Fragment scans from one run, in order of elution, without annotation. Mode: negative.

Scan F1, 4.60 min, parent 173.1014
strong (>30%): 52.055 76.972 107.051 111.081 136.942 154.948

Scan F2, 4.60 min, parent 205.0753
strong (>30%): 46.999 59.016 61.018 72.990 80.968 84.012 99.056 111.022 113.071 143.110 149.044

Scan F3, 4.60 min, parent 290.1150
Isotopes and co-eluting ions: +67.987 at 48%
strong (>30%): 61.991 63.989 74.022 79.960 80.964 83.990 101.023 121.995 124.007 125.007 126.004 132.043 152.040 155.989 165.043 173.025 181.942 218.122

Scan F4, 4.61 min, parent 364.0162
strong (>30%): 79.957 124.005 192.950
medium (5-30%): 94.033 97.005 120.982 126.002 140.040 152.025 173.057 175.053 206.042 217.004 240.986 248.981 259.798 260.088 282.014

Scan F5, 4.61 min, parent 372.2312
strong (>30%): 79.957 124.010 308.196 326.207 326.354
medium (5-30%): 59.014 87.057 98.025 100.949 136.013 154.038 157.123 161.102 162.963 172.098 202.053 209.134 213.052

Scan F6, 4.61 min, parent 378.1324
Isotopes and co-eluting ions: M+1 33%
strong (>30%): 119.976 124.005 126.004
medium (5-30%): 57.981 59.011 61.989 79.965 113.034 128.040 134.031 139.027 142.051 154.045 156.991 159.031 184.096 193.980 205.021

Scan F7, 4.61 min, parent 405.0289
strong (>30%): 41.999 59.016 61.986 79.951 96.024 96.960 124.007 125.999 129.060 137.985 139.025 141.008 142.057 154.052 182.035 184.088 225.033 248.975

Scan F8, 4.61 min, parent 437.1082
strong (>30%): 124.010
medium (5-30%): 61.994 78.963 96.969 113.012 114.058 122.974 125.015 126.008 141.018 155.084 159.022 175.020 186.120 199.060 220.062 222.989 224.077

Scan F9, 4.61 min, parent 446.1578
strong (>30%): 124.007 154.040 225.041
medium (5-30%): 57.976 61.988 78.924 96.960 101.069 111.051 135.027 140.001 165.018 168.123 175.092 195.011 208.020 220.027 345.033

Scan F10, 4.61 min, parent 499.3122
strong (>30%): 124.005 249.021

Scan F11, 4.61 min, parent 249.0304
strong (>30%): 124.008
medium (5-30%): 79.957

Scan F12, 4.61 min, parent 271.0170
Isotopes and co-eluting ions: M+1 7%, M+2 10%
strong (>30%): 124.007
medium (5-30%): 79.958

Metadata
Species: Haliotis discus hannai
MS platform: ABI Sciex 5600 TripleTOF
Material: hepatopancreas
Method: negative ion mode, HILIC
Treatment: 31 °C acute heat for 3 hours
Acclimation: 30 °C for 62 days
Run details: chromatography: HILIC; Acquity UPLC BEH Amide (100 x 2.1mm, 1.7µm); heat exposure: group H exposure to 31°C for 3hours
Data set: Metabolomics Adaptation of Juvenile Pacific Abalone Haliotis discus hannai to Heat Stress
